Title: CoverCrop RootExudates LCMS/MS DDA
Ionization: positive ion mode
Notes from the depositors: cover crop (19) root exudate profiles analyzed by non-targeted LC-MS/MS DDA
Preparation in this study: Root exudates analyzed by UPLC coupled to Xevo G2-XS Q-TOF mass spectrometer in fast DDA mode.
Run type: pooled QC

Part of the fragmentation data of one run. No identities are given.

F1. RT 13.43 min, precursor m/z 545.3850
Ion m/z = 89.0602 186.0952 280.0924 425.2793 463.2036 463.4113 501.2906 535.0519
Intensity = 60 60 50 100 93 71 52 55

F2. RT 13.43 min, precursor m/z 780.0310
Ion m/z = 115.0691 175.1399 203.0880 227.2056 321.2550 391.2819 408.2357 420.2498 467.3414 495.4094 542.4277 648.3578 661.7328 719.5778 764.1042 765.4233 780.0334
Intensity = 2 3 2 2 4 2 2 2 2 2 2 2 4 3 6 2 100

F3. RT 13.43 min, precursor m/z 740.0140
Ion m/z = 120.0585 143.1179 151.0495 175.1279 193.1410 279.2688 372.2422 380.0256 397.2578 483.3929 551.4918 563.3716 563.3891 644.4018 666.4350 675.3708 705.4948 721.5999
Intensity = 81 94 64 67 67 72 67 81 64 67 58 58 69 58 61 64 100 67

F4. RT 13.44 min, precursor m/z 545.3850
Ion m/z = 202.1681 207.2229 225.1642 258.2812 276.1815 281.1332 299.0923 307.2531 325.2778 333.2853 362.3092 362.3993 379.4352 387.2477 393.2876 454.2876 481.4482 511.3636
Intensity = 50 36 50 40 40 42 50 50 40 100 56 36 52 50 38 72 38 72

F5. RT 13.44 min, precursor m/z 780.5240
Ion m/z = 123.0127 135.1159 227.1977 228.2032 265.1288 299.6970 313.1846 330.2125 376.2120 453.4154 463.3612 465.3525 491.4192 509.1715 510.1708 575.4374 643.1568 771.6417
Intensity = 49 35 35 41 41 49 49 39 55 41 55 39 35 45 100 82 39 67

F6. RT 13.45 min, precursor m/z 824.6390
Ion m/z = 206.1375 227.2043 227.2117 228.2123 271.2210 313.3585 359.2943 403.3037 470.1438 573.4624 602.4301 643.5874 678.4250 679.4517 733.4062 784.1091 809.6819 824.6496
Intensity = 4 21 7 7 3 5 7 4 4 4 9 7 4 5 4 7 6 100

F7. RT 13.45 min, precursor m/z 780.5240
Ion m/z = 101.0665 115.0760 227.2135 478.0031 508.3709 577.9453 669.4636 707.9584 763.5776 780.5309
Intensity = 8 5 13 5 4 4 5 5 4 100

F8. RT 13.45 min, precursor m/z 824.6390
Ion m/z = 217.1018 227.2072 228.2006 233.1702 243.1613 261.9992 271.0834 281.1389 313.7518 334.2784 345.1548 378.9207 420.6785 467.3423 485.3233 675.4209 794.5886 824.6456
Intensity = 3 23 2 2 4 2 2 3 3 2 3 2 2 5 3 3 4 100

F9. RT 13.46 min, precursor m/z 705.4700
Ion m/z = 117.0851 166.1248 175.0521 371.0423 384.1473 427.2982 468.4556 551.3168 551.3349 583.5040 644.9625 655.8931 656.4473 660.4278 663.4582 669.5856 687.3443 705.4608
Intensity = 25 8 7 7 7 7 13 12 8 9 12 8 8 16 7 7 8 100

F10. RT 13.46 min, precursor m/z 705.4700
Ion m/z = 105.0375 130.0798 223.0545 233.1741 263.0816 323.1945 338.3858 359.2341 368.1107 385.2229 402.2699 439.2039 501.4961 656.9431 661.9141 705.4681
Intensity = 6 4 4 4 4 4 4 7 4 11 5 5 4 7 15 100

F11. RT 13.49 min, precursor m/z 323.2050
Ion m/z = 73.0468 81.0784 106.0644 177.0901 184.1205 193.1224 210.1233 219.1300 245.0776 249.9859 254.1049 265.0890 266.0265 268.0212 282.0598 283.0602 305.0387 305.1665
Intensity = 12 18 12 13 16 12 15 13 15 13 29 14 100 17 68 70 13 15

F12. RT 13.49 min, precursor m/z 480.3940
Ion m/z = 97.1039 98.9848 98.9925 113.0337 113.1285 132.0666 133.0886 166.1275 174.0898 195.1241 205.1882 209.1911 239.1480 256.2281 282.2722 369.1198 369.2263 441.2931
Intensity = 10 100 49 5 7 5 4 4 4 4 7 4 5 9 5 6 4 6

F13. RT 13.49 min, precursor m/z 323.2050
Ion m/z = 123.1176 159.0346 170.1010 199.1239 237.0648 237.1298 249.1464 250.9814 252.1818 253.0993 264.1291 266.0175 266.0302 282.0503 282.2213 283.0518 283.2688 286.2530
Intensity = 32 30 19 24 26 19 22 99 25 21 17 32 17 100 23 46 17 18

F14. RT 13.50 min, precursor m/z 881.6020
Ion m/z = 196.9977 335.1855 403.1057 535.8070 564.4122 572.8738 828.5411 829.0706 865.5106 873.0818 881.6033
Intensity = 5 4 6 6 5 5 6 5 5 5 100

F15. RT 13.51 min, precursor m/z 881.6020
Ion m/z = 99.0832 227.1956 251.1801 373.2461 377.2648 391.0775 489.3106 542.2260 556.2891 649.3974 668.4630 756.8051 841.5013 846.8760 865.5903 881.5976
Intensity = 11 4 6 4 5 7 5 8 4 14 8 4 4 4 4 100

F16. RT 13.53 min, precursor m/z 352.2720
Ion m/z = 109.0947 186.1225 199.0409 207.1027 219.1426 243.1885 252.1339 278.1816 316.2935 346.8497
Intensity = 47 58 42 65 100 63 84 42 60 49

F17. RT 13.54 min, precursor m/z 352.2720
Ion m/z = 95.0593 95.0853 105.0705 155.1483 165.0831 180.0758 185.0378 209.1318 210.1316 214.1192 235.1245 265.0966 271.0896 275.2775 278.2213 307.1895
Intensity = 57 50 57 50 45 50 62 100 50 47 57 47 47 62 57 60

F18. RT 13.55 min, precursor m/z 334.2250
Ion m/z = 81.0696 121.1072 221.1222 236.8451 265.1943 272.1259 277.0986 279.1049 291.1057 291.1966 293.2006 304.1996 304.2114
Intensity = 37 92 61 100 47 51 41 37 41 37 39 35 39

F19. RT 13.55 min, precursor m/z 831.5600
Ion m/z = 101.0570 175.1406 193.1154 204.1439 221.0861 233.1766 281.0517 281.0599 355.0767 356.0726 429.0749 494.3589 503.1211 570.7523 649.4567 672.4548 812.6192 831.5606
Intensity = 6 6 6 7 17 6 11 35 100 11 6 9 22 9 6 6 11 98

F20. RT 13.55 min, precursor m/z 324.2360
Ion m/z = 98.0674 117.0753 123.0766 143.0879 163.1057 182.0945 199.1337 200.1441 212.1429 252.0851 265.0099 265.1221 267.0300 283.0434 283.0541 284.2961
Intensity = 24 21 31 42 29 24 24 25 21 22 21 25 21 39 61 100

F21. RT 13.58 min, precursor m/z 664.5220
Ion m/z = 99.0826 147.1057 188.1024 227.2014 227.2151 228.1995 228.2061 265.1893 359.2809 441.7097 451.0049 477.3109 496.2694 530.3965 552.3524 586.9676 647.5129 664.5200
Intensity = 3 3 4 100 18 6 13 5 5 7 3 3 3 3 6 5 7 10

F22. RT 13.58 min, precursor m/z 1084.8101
Ion m/z = 82.8871 313.1884 325.8521 553.3880 553.4054 554.3909 554.4149 555.3953 594.4791 938.4602 1010.8648 1044.8942 1079.9758 1084.7946
Intensity = 7 4 7 70 20 100 39 48 4 7 4 5 6 18

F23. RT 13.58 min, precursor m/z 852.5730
Ion m/z = 117.0904 229.1446 369.2079 389.7644 435.3480 523.3647 544.3522 577.2209 692.7790 772.6248 808.5532 810.5413 852.5790
Intensity = 7 5 7 9 8 6 6 8 7 6 7 6 100

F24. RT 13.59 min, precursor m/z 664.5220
Ion m/z = 185.1923 227.2012 228.2030 228.2147 234.8453 271.2248 315.2605 321.2440 465.3471 466.3433 496.2955 554.3766 602.4818 610.4164 616.0385 625.3764 626.5212 664.5142
Intensity = 2 100 10 2 1 2 1 1 1 1 1 1 1 1 2 2 1 3

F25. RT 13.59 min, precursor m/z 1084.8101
Ion m/z = 166.1221 227.2103 255.2360 509.9793 553.3893 554.3939 554.4202 555.3881 557.3653 619.4863 630.9358 701.3573 1053.1313 1059.7485
Intensity = 3 7 3 4 100 75 26 19 4 4 3 3 4 3

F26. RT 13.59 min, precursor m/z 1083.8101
Ion m/z = 373.1015 542.8718 553.3452 553.3931 554.3580 554.3922 555.3976 790.9270 865.0608
Intensity = 1 1 1 100 2 27 4 3 1

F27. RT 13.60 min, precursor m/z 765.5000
Ion m/z = 59.0529 81.0733 97.0699 145.0823 175.1193 233.1755 289.1992 316.9957 320.2433 349.2594 416.1272 475.4553 576.4870 584.4469 597.3479 676.6158 719.3727 765.5076
Intensity = 4 2 3 2 3 4 3 2 2 2 3 2 2 3 7 2 5 100

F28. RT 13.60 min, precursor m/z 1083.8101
Ion m/z = 277.2146 278.2917 415.0406 446.4655 458.2990 553.3868 553.4293 553.6314 554.3885 774.9729 808.3806 988.6376 1042.9487 1082.1560
Intensity = 6 3 3 3 2 100 2 2 36 4 3 3 4 3

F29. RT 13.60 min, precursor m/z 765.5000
Ion m/z = 101.0577 117.0899 137.1110 175.1321 233.1790 291.2188 331.2615 336.3311 341.7370 357.0700 389.2628 412.3395 415.7097 438.2224 605.4310 636.5045 714.8917 729.6184
Intensity = 30 27 49 84 37 45 100 31 40 33 33 31 30 51 30 30 37 30

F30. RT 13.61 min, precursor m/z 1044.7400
Ion m/z = 327.2510 351.2531 402.2237 424.3039 455.3221 527.3544 617.0652 621.3385 624.4247 639.4717 687.9772 727.4452 727.5001 855.5289 864.6492 922.8464 1025.9451 1026.7590
Intensity = 39 25 26 39 42 38 32 58 46 25 29 26 33 26 100 40 32 31
